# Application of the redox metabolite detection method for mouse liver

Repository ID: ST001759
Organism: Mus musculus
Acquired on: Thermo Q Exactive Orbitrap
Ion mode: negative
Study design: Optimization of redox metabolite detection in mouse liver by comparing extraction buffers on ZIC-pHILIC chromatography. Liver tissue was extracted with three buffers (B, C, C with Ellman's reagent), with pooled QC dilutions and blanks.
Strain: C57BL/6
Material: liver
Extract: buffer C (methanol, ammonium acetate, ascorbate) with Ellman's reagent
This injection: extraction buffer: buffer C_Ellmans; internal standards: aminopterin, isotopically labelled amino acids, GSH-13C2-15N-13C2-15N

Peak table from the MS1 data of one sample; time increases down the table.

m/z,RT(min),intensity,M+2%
221.182,5.98,4.4e4,-
494.892,5.98,3.8e4,-
281.114,5.98,3.8e4,-
349.077,5.98,3.7e4,-
305.213,5.98,3.6e4,-
140.986,5.98,3.4e4,-
137.105,6.00,1.9e5,-
222.982,6.00,5.2e4,-
495.120,6.03,5.1e4,-
189.004,6.03,4.8e4,-
114.936,6.03,4.3e4,-
137.025,6.03,3.4e4,-
160.062,6.03,3.2e4,-
201.113,6.05,5.4e4,-
517.212,6.05,4.2e4,-
170.028,6.05,4.1e4,-
164.072,6.05,3.4e4,-
127.040,6.05,3.2e4,-
178.072,6.08,2.7e5,-
99.009,6.08,1.8e5,-
283.069,6.08,7.6e4,-
203.020,6.08,5.1e4,-
196.011,6.08,3.4e4,-
142.999,6.10,3.0e5,-
429.152,6.10,3.2e4,-
485.204,6.10,3.0e4,-
111.009,6.13,3.1e5,-
820.575,6.13,3.7e4,-
155.072,6.13,3.3e4,-
415.009,6.15,6.2e4,-
514.284,6.15,3.2e4,-
148.044,6.15,2.8e5,-
112.988,6.15,1.8e5,-
520.964,6.15,1.0e5,-
395.000,6.15,7.3e4,-
661.122,6.15,4.8e4,-
457.175,6.15,4.4e4,-
125.072,6.15,3.6e4,-
422.996,6.15,3.3e4,-
531.943,6.15,3.3e4,-
260.987,6.15,3.2e4,-
395.007,6.15,3.2e4,-
361.089,6.18,7.1e4,-
182.010,6.18,4.2e4,-
117.056,6.18,4.0e4,-
127.051,6.18,3.0e4,-
379.100,6.20,1.7e5,-
144.030,6.20,6.2e4,-
365.037,6.20,5.0e4,-
145.062,6.20,4.2e4,-
169.062,6.20,4.1e4,-
347.026,6.22,2.2e5,-
317.019,6.22,8.2e4,-
111.009,6.23,2.9e5,-
102.020,6.23,9.3e4,-
209.054,6.23,6.8e4,-
175.025,6.23,6.0e4,-
202.109,6.23,5.7e4,-
194.991,6.23,5.2e4,-
338.073,6.23,4.2e4,-
364.053,6.23,3.9e4,-
209.030,6.23,3.4e4,-
257.240,6.23,3.3e4,-
154.058,6.25,6.8e4,-
225.065,6.25,6.7e4,-
818.559,6.25,3.8e4,-
93.019,6.25,3.3e4,-
426.938,6.28,4.8e5,11
260.993,6.28,4.1e5,7
520.964,6.28,3.5e5,-
350.976,6.28,3.2e5,-
276.988,6.28,2.6e5,-
155.000,6.28,2.2e5,-
275.979,6.28,2.1e5,-
303.975,6.28,2.0e5,-
275.013,6.28,1.7e5,-
362.994,6.28,1.7e5,-
321.985,6.28,1.5e5,-
273.976,6.28,1.5e5,-
261.980,6.28,1.1e5,-
277.996,6.28,1.0e5,-
661.122,6.28,9.0e4,-
228.013,6.28,8.4e4,-
398.956,6.28,7.4e4,-
531.943,6.28,7.2e4,-
586.993,6.28,5.9e4,-
232.974,6.28,5.4e4,-
220.147,6.28,4.8e4,-
199.098,6.28,4.0e4,-
181.992,6.28,3.9e4,-
153.092,6.28,3.3e4,-
149.010,6.28,3.2e4,-
417.950,6.28,3.2e4,-
116.035,6.30,3.8e4,-
116.080,6.30,3.6e4,-
254.015,6.33,2.8e5,-
172.025,6.33,8.5e4,-
371.066,6.33,4.5e4,-
173.057,6.33,3.2e4,-
359.002,6.33,3.0e4,-
189.041,6.35,2.5e5,-
119.035,6.35,1.4e5,-
130.015,6.35,3.3e4,-
146.046,6.38,2.0e5,-
353.037,6.38,3.6e4,-
226.997,6.40,1.9e5,-
96.977,6.40,1.0e5,-
137.036,6.40,8.9e4,-
228.993,6.40,6.9e4,-
116.929,6.40,3.7e4,-
394.987,6.42,3.0e4,-
115.076,6.43,3.7e5,-
166.054,6.43,2.5e5,-
99.009,6.43,2.3e5,-
161.009,6.43,1.6e5,-
790.942,6.43,1.6e5,-
241.145,6.43,3.6e4,-
169.098,6.43,3.1e4,-
130.051,6.43,3.0e4,-
124.992,6.45,1.9e5,-
136.040,6.45,6.5e4,-
242.078,6.45,4.3e4,-
220.936,6.45,3.2e4,-
92.025,6.45,3.0e4,-
152.035,6.48,3.1e4,-
111.045,6.50,3.1e4,-
155.046,6.53,2.5e5,-
836.157,6.53,6.8e4,-
344.036,6.53,4.5e4,-
216.099,6.53,3.5e4,-
254.698,6.55,1.6e5,-
417.572,6.55,1.5e5,-
185.022,6.55,5.9e4,-
586.993,6.55,4.9e4,-
131.024,6.55,3.2e4,-
162.961,6.58,3.2e4,-
255.032,6.60,4.6e4,-
109.041,6.60,3.3e4,-
163.061,6.65,4.1e5,-
294.994,6.65,1.9e5,-
383.047,6.65,1.5e5,-
96.977,6.65,1.2e5,-
372.971,6.65,5.1e4,-
298.944,6.65,5.1e4,-
293.997,6.65,4.5e4,-
107.050,6.65,3.4e4,-
422.997,6.67,3.6e4,-
275.013,6.68,4.9e5,-
350.976,6.68,4.8e5,-
362.994,6.68,4.6e5,-
115.076,6.68,4.5e5,-
276.988,6.68,4.4e5,-
121.030,6.68,4.0e5,-
193.008,6.68,3.8e5,-
275.979,6.68,3.7e5,-
586.993,6.68,3.3e5,-
273.976,6.68,3.2e5,-
110.991,6.68,3.1e5,-
531.944,6.68,3.0e5,-
303.975,6.68,3.0e5,-
321.985,6.68,3.0e5,-
122.991,6.68,2.7e5,-
416.947,6.68,2.4e5,9
100.986,6.68,2.4e5,-
277.944,6.68,2.1e5,-
391.033,6.68,2.0e5,-
231.990,6.68,1.8e5,-
261.980,6.68,1.6e5,-
228.013,6.68,1.5e5,-
107.991,6.68,1.4e5,-
398.957,6.68,1.1e5,-
267.073,6.68,1.0e5,-
133.087,6.68,1.0e5,-
274.000,6.68,9.8e4,-
222.982,6.68,8.9e4,-
164.072,6.68,6.6e4,-
390.038,6.68,6.2e4,-
343.968,6.68,5.1e4,-
415.009,6.68,5.1e4,-
165.997,6.68,4.0e4,-
379.007,6.68,4.0e4,-
131.091,6.68,3.7e4,-
180.989,6.68,3.5e4,-
93.019,6.68,3.4e4,-
202.120,6.68,3.2e4,-
166.041,6.68,3.2e4,-
159.066,6.68,3.1e4,-
85.030,6.70,2.6e5,-
75.009,6.70,1.9e5,-
152.981,6.70,4.9e4,-
405.029,6.70,4.6e4,-
145.124,6.70,4.5e4,-
189.088,6.70,3.6e4,-
153.031,6.73,4.2e4,-
221.182,6.73,3.4e4,-
164.065,6.73,3.2e4,-
259.130,6.75,1.4e5,-
242.028,6.75,1.9e5,-
243.062,6.75,1.2e5,-
365.036,6.75,5.3e4,-
99.045,6.75,4.2e4,-
289.029,6.77,1.2e5,-
333.019,6.78,3.0e5,-
325.042,6.78,6.2e4,-
252.994,6.78,6.2e4,-
193.024,6.78,5.9e4,-
108.020,6.78,4.8e4,-
298.943,6.78,3.9e4,-
318.966,6.78,3.6e4,-
217.108,6.78,3.2e4,-
379.007,6.78,3.1e4,-
586.993,6.80,1.2e5,-
260.993,6.80,9.0e4,-
394.992,6.80,5.9e4,-
308.981,6.80,5.5e4,-
116.072,6.80,1.1e5,-
396.971,6.80,1.1e5,-
213.001,6.80,1.1e5,-
115.004,6.80,1.0e5,-
185.118,6.80,3.6e4,-
93.019,6.80,3.3e4,-
243.032,6.80,3.2e4,-
178.992,6.83,2.9e5,-
415.010,6.83,1.4e5,-
222.982,6.83,1.2e5,-
120.999,6.83,6.9e4,-
152.023,6.85,6.5e4,-
105.936,6.85,5.0e4,-
258.921,6.88,4.2e4,-
298.914,6.88,3.6e4,-
426.938,6.93,4.6e5,-
259.985,6.93,2.6e5,-
148.994,6.93,1.9e5,-
259.977,6.93,1.3e5,-
229.987,6.93,1.3e5,-
275.013,6.93,9.8e4,-
362.994,6.93,9.6e4,-
415.009,6.93,8.0e4,-
456.940,6.93,7.9e4,-
187.098,6.93,7.6e4,-
173.057,6.95,1.5e5,-
213.982,6.95,4.3e4,-
152.996,6.98,6.0e4,-
426.937,7.00,3.9e5,13
260.993,7.00,1.8e5,12
229.987,7.00,1.7e5,-
350.976,7.00,1.2e5,-
586.993,7.00,9.8e4,-
276.987,7.00,7.9e4,-
661.122,7.00,6.9e4,-
362.993,7.00,6.8e4,-
321.985,7.00,5.2e4,-
303.975,7.00,4.6e4,-
398.956,7.00,4.5e4,-
273.976,7.00,4.3e4,-
275.979,7.00,3.7e4,-
584.977,7.00,3.0e4,-
138.986,7.00,2.9e5,-
416.947,7.00,2.0e5,-
366.080,7.00,1.2e5,-
531.944,7.00,6.5e4,-
298.047,7.00,3.7e4,-
522.911,7.00,3.3e4,-
128.072,7.00,3.2e4,-
229.959,7.00,3.2e4,-
422.997,7.03,1.1e5,-
379.007,7.03,8.3e4,-
122.086,7.03,5.9e4,-
182.010,7.03,4.0e4,-
615.026,7.03,3.4e4,-
514.284,7.03,3.4e4,-
244.986,7.03,3.3e4,-
172.958,7.06,1.6e5,-
156.943,7.06,7.1e4,-
198.954,7.06,5.5e4,-
228.932,7.08,1.3e5,-
188.939,7.08,1.2e5,-
140.978,7.08,8.3e4,-
162.960,7.08,7.4e4,-
302.161,7.08,6.5e4,-
204.913,7.08,5.6e4,-
222.915,7.08,5.5e4,-
114.936,7.08,3.7e4,-
334.896,7.08,3.1e4,-
96.977,7.11,1.2e5,-
122.968,7.11,9.3e4,-
206.950,7.11,7.6e4,-
236.005,7.11,6.3e4,-
159.066,7.11,4.6e4,-
184.968,7.11,4.1e4,-
226.018,7.11,3.9e4,-
159.030,7.11,3.5e4,-
93.018,7.11,3.0e4,-
260.993,7.13,2.9e5,-
364.991,7.13,2.6e5,-
362.993,7.13,1.6e5,-
321.985,7.13,1.0e5,-
277.944,7.13,6.4e4,-
273.976,7.13,6.1e4,-
398.968,7.13,5.3e4,-
177.041,7.13,1.3e5,-
586.993,7.13,1.0e5,-
456.940,7.13,8.9e4,-
317.975,7.13,4.7e4,-
584.977,7.13,3.6e4,-
244.906,7.13,3.0e4,-
254.034,7.13,3.0e4,-
165.997,7.13,3.0e4,-
416.947,7.15,2.6e5,12
343.968,7.15,5.0e4,-
229.987,7.16,4.3e5,-
121.030,7.16,3.6e5,-
394.992,7.16,2.9e5,-
350.976,7.16,2.9e5,-
308.981,7.16,2.5e5,-
155.000,7.16,2.1e5,-
110.991,7.16,1.5e5,-
276.988,7.16,1.5e5,-
275.013,7.16,1.4e5,-
275.979,7.16,9.2e4,-
303.975,7.16,8.3e4,-
228.013,7.16,6.2e4,-
261.981,7.16,5.8e4,-
196.979,7.16,5.4e4,-
231.990,7.16,5.2e4,-
121.041,7.16,5.1e4,-
232.974,7.16,3.7e4,-
124.994,7.16,3.0e4,-
282.084,7.18,1.0e5,-
392.575,7.20,5.2e4,-
806.136,7.21,8.5e4,-
426.937,7.25,4.2e5,-
260.993,7.25,2.3e5,-
364.991,7.25,1.7e5,-
276.988,7.25,1.1e5,-
531.944,7.25,9.7e4,-
275.013,7.25,8.2e4,-
303.975,7.25,5.4e4,-
273.976,7.25,5.1e4,-
275.979,7.25,4.4e4,-
398.956,7.25,4.2e4,-
289.038,7.25,3.0e4,-
138.986,7.26,3.9e5,-
229.987,7.26,3.1e5,-
416.948,7.26,1.9e5,-
350.976,7.26,1.7e5,-
362.993,7.26,9.3e4,-
154.947,7.26,5.7e4,-
149.097,7.26,4.9e4,-
277.944,7.26,4.3e4,-
173.082,7.26,3.2e4,-
684.130,7.26,3.1e4,-
145.014,7.28,1.4e5,-
410.564,7.28,9.4e4,-
441.558,7.28,6.6e4,-
106.023,7.28,5.0e4,-
302.055,7.30,4.0e4,-
297.047,7.31,2.1e5,-
341.560,7.31,1.9e5,-
88.004,7.31,1.6e5,-
179.056,7.31,8.2e4,-
300.040,7.31,5.8e4,-
883.126,7.31,4.7e4,-
441.057,7.33,1.7e5,-
458.903,7.33,1.0e5,-
219.032,7.33,7.8e4,-
460.901,7.33,6.6e4,-
208.993,7.33,4.7e4,-
455.097,7.33,4.7e4,-
162.041,7.33,4.4e4,-
151.076,7.33,3.2e4,-
344.036,7.36,3.3e4,-
350.976,7.38,4.5e5,-
531.943,7.38,3.4e5,-
276.987,7.38,3.0e5,-
321.985,7.38,2.8e5,-
275.013,7.38,2.4e5,-
275.979,7.38,2.4e5,-
362.993,7.38,2.3e5,-
586.993,7.38,2.0e5,-
273.976,7.38,2.0e5,-
277.944,7.38,1.6e5,-
261.980,7.38,1.3e5,-
398.956,7.38,1.3e5,-
274.000,7.38,7.4e4,-
228.013,7.38,6.0e4,-
661.122,7.38,5.6e4,-
292.964,7.38,4.1e4,-
178.992,7.38,4.4e5,-
416.947,7.38,2.5e5,11
155.000,7.38,2.3e5,-
148.994,7.38,2.2e5,-
193.008,7.38,1.5e5,-
254.698,7.38,7.7e4,-
200.018,7.38,7.0e4,-
183.968,7.38,5.9e4,-
342.061,7.38,5.5e4,-
122.033,7.38,5.3e4,-
170.996,7.38,4.2e4,-
224.083,7.38,4.1e4,-
